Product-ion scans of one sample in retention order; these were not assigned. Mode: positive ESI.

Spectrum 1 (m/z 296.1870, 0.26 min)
279.155/21
205.083/19
149.021/100
121.027/3

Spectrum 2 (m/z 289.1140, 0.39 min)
289.113/100
245.123/2
231.092/2
207.042/2
207.016/13
206.983/6
191.041/2
186.994/2
172.852/4
170.849/3
160.020/2
149.019/2
138.939/4
124.918/2
116.889/3
114.892/20
112.895/31
105.002/32
98.921/2
96.918/1
87.977/2
61.998/5

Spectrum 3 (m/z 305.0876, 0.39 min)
305.086/100
287.139/3
287.119/3
261.097/3
246.949/9
246.781/3
244.954/11
222.987/6
222.941/7
222.902/13
207.013/5
206.992/4
186.998/4
164.991/4
140.935/13
138.938/3
120.976/39
114.893/10
112.896/22
104.993/4
82.944/3
80.947/5

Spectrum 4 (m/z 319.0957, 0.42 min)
319.096/100
301.127/1
260.928/2
258.980/1
236.916/7
236.883/3
220.941/13
218.943/6
168.944/1
138.937/21
136.940/11
120.966/1
112.898/1
96.922/2

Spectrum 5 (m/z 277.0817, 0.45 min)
260.126/2
259.134/4
235.170/3
217.083/6
195.041/15
194.042/3
157.048/5
155.064/3
155.052/2
136.940/6
112.895/100
96.924/6

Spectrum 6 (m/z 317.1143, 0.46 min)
317.115/100
300.151/1
257.054/1
256.979/2
235.072/1
234.917/6
218.942/17
166.951/1
136.940/32

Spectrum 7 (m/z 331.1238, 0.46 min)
331.125/83
271.103/100
166.952/3
104.993/98

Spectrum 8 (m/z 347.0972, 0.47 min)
347.099/59
329.213/4
287.078/87
120.966/100

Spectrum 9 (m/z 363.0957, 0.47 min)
346.014/8
303.052/30
302.022/3
136.940/100

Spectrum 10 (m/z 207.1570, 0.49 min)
190.089/12
189.141/4
189.119/6
147.084/5
131.113/13
130.065/100
124.921/2
117.084/6
107.049/6
105.071/3
73.066/69
59.053/13
57.033/3

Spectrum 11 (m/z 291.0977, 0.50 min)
291.095/100
273.150/1
259.122/1
256.168/2
250.121/2
249.143/1
247.034/1
231.101/2
217.100/2
217.079/1
209.057/1
196.102/1
165.083/1
136.934/1
123.049/1
121.108/1
114.895/1
111.082/1
64.978/2

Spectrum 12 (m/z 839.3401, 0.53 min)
839.343/12
453.168/100
425.136/62

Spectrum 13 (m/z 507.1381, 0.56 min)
507.143/11
447.114/3
445.062/3
439.205/3
425.135/100
409.163/5
281.091/3

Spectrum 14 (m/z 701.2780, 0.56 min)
701.277/36
475.148/3
455.169/5
454.171/2
453.168/100
437.192/38

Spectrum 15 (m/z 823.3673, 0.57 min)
823.370/29
437.194/100
409.163/28

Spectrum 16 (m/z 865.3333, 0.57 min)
639.218/2
479.167/36
455.168/3
454.170/3
453.168/100
451.185/5
451.150/31
437.194/14
425.132/14

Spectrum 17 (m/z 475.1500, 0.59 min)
475.152/100
458.233/7
458.216/5
416.212/51
415.208/11
282.149/5
281.143/5
249.123/6
146.980/6
135.079/8
120.088/11
119.085/26
89.116/5
88.111/11
60.082/7
60.065/15
59.063/91

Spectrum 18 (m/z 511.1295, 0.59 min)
511.123/58
491.152/4
453.167/100
451.181/3
451.071/2
437.197/25
369.072/3
97.076/19

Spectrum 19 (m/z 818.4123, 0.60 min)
818.413/29
432.238/52
415.212/100
404.207/19
387.180/30
281.138/6
267.122/2
135.079/2
119.085/10

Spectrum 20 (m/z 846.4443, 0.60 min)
846.442/19
432.237/57
415.210/100
413.895/2
397.201/5
295.117/5
281.138/14
135.080/6
119.085/14

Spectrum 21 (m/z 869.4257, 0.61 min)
455.167/100
454.170/80
453.166/61

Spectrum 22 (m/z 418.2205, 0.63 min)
418.219/100
401.199/2
383.273/1
383.194/1
284.150/2
267.121/1
147.064/1
137.086/2
136.085/3
135.080/4
133.065/2
129.051/1
122.096/2
121.091/13
120.088/38
119.085/43
117.072/1
108.088/1
107.083/2

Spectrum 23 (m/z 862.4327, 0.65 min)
862.439/34
448.230/14
432.238/54
431.208/19
415.213/100
297.136/15
281.139/5
135.079/2
119.086/9

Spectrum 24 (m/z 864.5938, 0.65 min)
847.389/15
454.165/36
453.173/30
450.261/11
450.171/13
449.232/24
448.229/24
437.192/16
434.250/19
433.265/23
433.229/53
432.242/54
432.199/19
431.211/14
417.221/63
416.217/100
415.210/81
299.137/10
298.142/23
297.124/20
281.138/26
119.085/12

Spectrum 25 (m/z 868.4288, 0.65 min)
454.171/98
453.167/100

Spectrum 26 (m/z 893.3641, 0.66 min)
893.374/51
479.256/3
479.166/91
478.161/3
454.174/6
453.167/100
421.234/2

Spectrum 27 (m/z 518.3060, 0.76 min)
518.309/57
501.287/44
477.132/7
417.222/4
415.212/100
295.116/3
281.138/8
187.144/2
135.079/8
133.067/2
132.138/2
129.054/3
119.085/33
104.107/3
104.069/3
103.133/3
103.086/4
102.129/5

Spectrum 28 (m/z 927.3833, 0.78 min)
927.386/75
867.366/60
513.181/100
513.122/4
453.159/19

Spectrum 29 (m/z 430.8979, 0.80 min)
415.232/8
415.211/31
415.036/9
414.201/90
413.309/8
396.214/10
396.190/24
395.317/8
395.296/8
297.142/11
297.128/30
280.122/36
279.122/45
264.133/21
263.129/27
246.118/11
151.076/12
135.079/12
134.068/26
133.064/100
119.085/16
111.043/16

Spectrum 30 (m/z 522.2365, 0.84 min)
522.239/18
505.209/8
466.179/3
460.182/4
449.148/100
437.194/2
393.086/36
337.022/9
260.994/5

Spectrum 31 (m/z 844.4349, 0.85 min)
844.435/59
454.170/4
453.170/4
438.202/7
438.185/4
437.197/6
432.241/29
430.223/32
429.232/2
415.211/100
413.196/70
395.185/7
281.140/6
279.123/21
263.129/10
133.065/5
119.085/8

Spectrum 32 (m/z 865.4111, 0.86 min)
865.408/55
453.167/26
451.208/100
451.152/12
437.192/28

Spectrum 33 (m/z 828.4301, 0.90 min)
828.432/32
460.269/2
438.201/3
437.192/3
432.238/11
415.212/22
414.228/100
397.201/89
263.128/15
247.130/2
119.085/13

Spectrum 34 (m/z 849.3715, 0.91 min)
849.375/56
453.168/10
437.192/45
435.246/4
435.162/100
434.246/6
433.240/6
432.235/2
418.219/8
417.217/17
416.214/17
415.210/8
119.085/2

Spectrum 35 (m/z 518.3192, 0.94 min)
518.325/100
501.285/13
501.220/2
500.314/5
441.242/1
415.211/19
297.131/1
281.136/2
184.073/33
135.079/2
124.998/1
119.084/8
104.106/2
86.095/1

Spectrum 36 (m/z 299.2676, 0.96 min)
281.246/100
263.237/13
253.247/6
245.227/11
243.068/6
239.129/9
235.241/3
216.949/3
198.112/4
189.166/5
187.000/28
165.123/3
163.146/5
130.938/19
119.086/4
111.119/5
109.101/5
99.085/5
97.102/4
96.951/4
81.072/4
69.072/5

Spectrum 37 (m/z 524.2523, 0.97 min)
507.224/9
451.164/100
433.155/7
395.101/25
387.192/6
383.258/5
377.092/5
331.129/11

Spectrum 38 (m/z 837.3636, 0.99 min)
837.371/53
793.142/2
495.220/3
455.161/2
453.167/100
439.220/2
439.195/4
438.196/7
437.191/9
423.158/72
422.204/4
421.207/4

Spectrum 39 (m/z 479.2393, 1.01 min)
479.240/100
477.720/1
462.244/1
438.195/2
419.180/27
417.857/1
201.238/1

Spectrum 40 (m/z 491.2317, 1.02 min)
491.232/100
489.685/1
474.364/1
474.261/1
473.364/2
473.282/1
456.261/2
456.243/3
447.173/2
432.214/8
431.215/1
429.164/1
409.172/2
409.147/2
377.324/1
340.196/1
286.243/1
280.127/2
279.125/1
119.091/1
104.109/1
59.062/15

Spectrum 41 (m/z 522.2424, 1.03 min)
522.246/41
505.224/44
479.212/2
449.148/100
393.086/31
385.165/4
337.025/8
265.106/4
260.993/4
105.070/6

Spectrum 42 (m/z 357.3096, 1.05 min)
357.307/100
341.088/3
340.359/6
340.230/2
340.176/49
339.287/2
339.233/5
338.960/5
284.115/28
283.110/14
269.124/3
256.978/2
256.962/10
228.049/5
227.049/17
145.104/2
119.083/6
100.110/3
95.088/3
88.112/7
59.087/4
59.062/78

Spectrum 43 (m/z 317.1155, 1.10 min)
317.115/94
300.260/59
300.183/2
299.314/3
299.263/6
299.248/3
282.250/100
281.246/15
274.272/4
264.240/12
263.241/3
256.960/6
254.250/4
246.231/9
166.165/3
161.133/2
142.130/4
124.123/2
95.087/3
81.069/3
71.088/3
57.073/3

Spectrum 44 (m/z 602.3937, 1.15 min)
602.394/18
544.341/100
526.330/4
184.073/33

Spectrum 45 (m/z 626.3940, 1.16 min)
626.394/15
568.341/100
550.330/7
184.073/15

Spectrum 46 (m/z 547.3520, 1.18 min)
547.351/100
529.335/4
526.357/1
187.080/2
186.076/10
185.076/8
184.073/15
105.109/1
104.108/1

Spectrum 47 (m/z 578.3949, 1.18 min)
578.394/18
566.325/8
520.341/100
507.249/2
502.329/3
184.073/31

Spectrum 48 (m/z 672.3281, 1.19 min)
672.324/85
655.318/24
612.308/12
612.275/3
599.252/4
590.323/100
531.253/38
509.203/22
407.262/2
385.285/2
104.107/2

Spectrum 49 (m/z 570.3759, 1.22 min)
568.537/5
552.338/45
186.078/23
185.076/39
184.073/100
124.999/4
105.111/4
104.107/13
86.097/3

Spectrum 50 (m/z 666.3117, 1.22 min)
666.311/100
664.192/1
606.285/38
568.326/1
550.309/1
550.265/9
547.214/3
503.184/4
501.174/1
367.195/10
296.059/1
184.072/1
104.107/2

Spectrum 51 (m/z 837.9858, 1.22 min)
837.983/61
590.323/45
568.341/7
567.326/4
566.324/100
544.367/2
544.344/4
544.329/3
543.318/3
542.323/33
531.249/9
520.350/2
507.250/24
483.252/7
104.106/3

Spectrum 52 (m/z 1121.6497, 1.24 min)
1121.646/64
1111.683/6
1110.677/5
1110.629/3
1109.711/2
1109.659/29
1085.673/6
1085.646/2
1063.675/100
1061.688/3
1061.655/4
591.331/3
590.325/13
568.346/6
567.306/2
566.326/19
544.338/6
520.342/4
507.249/2

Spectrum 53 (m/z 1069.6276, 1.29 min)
1069.630/68
568.341/36
544.341/100
526.334/2
184.073/3

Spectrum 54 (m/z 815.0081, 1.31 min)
590.323/18
568.340/8
567.325/8
566.320/100
545.335/6
544.342/58
543.325/12
542.322/78
531.249/3
526.330/4
521.342/3
520.341/48
507.247/17
502.332/4
484.254/2
483.249/14
184.072/10
104.107/4

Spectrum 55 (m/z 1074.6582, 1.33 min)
1074.651/100
1064.672/4
1063.666/45
1062.666/4
1061.661/15
1040.669/1
1039.675/15
568.337/1
566.322/4
548.270/1
545.344/3
544.339/9
543.325/1
542.320/7
521.346/3
520.340/11
184.073/1

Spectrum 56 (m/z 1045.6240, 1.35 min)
1045.626/77
568.339/4
544.340/100
526.331/2
520.340/93
502.329/2
184.073/3

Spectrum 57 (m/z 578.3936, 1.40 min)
578.393/14
520.340/100
502.327/7
184.073/11
104.107/2

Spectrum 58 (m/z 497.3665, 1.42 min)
479.333/11
185.076/34
184.073/100
125.000/5
86.098/2

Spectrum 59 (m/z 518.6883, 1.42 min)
516.685/3
459.247/100
455.195/2
313.274/37
257.249/2
184.071/3
146.980/24
86.097/3

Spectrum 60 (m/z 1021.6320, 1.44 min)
1021.629/67
544.340/12
520.339/100
502.330/2
496.340/8

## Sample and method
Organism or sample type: Mus musculus
Sample: treatment: high-fat diet; strain: C57BL/6; material: plasma; time: 24 weeks of age
Project: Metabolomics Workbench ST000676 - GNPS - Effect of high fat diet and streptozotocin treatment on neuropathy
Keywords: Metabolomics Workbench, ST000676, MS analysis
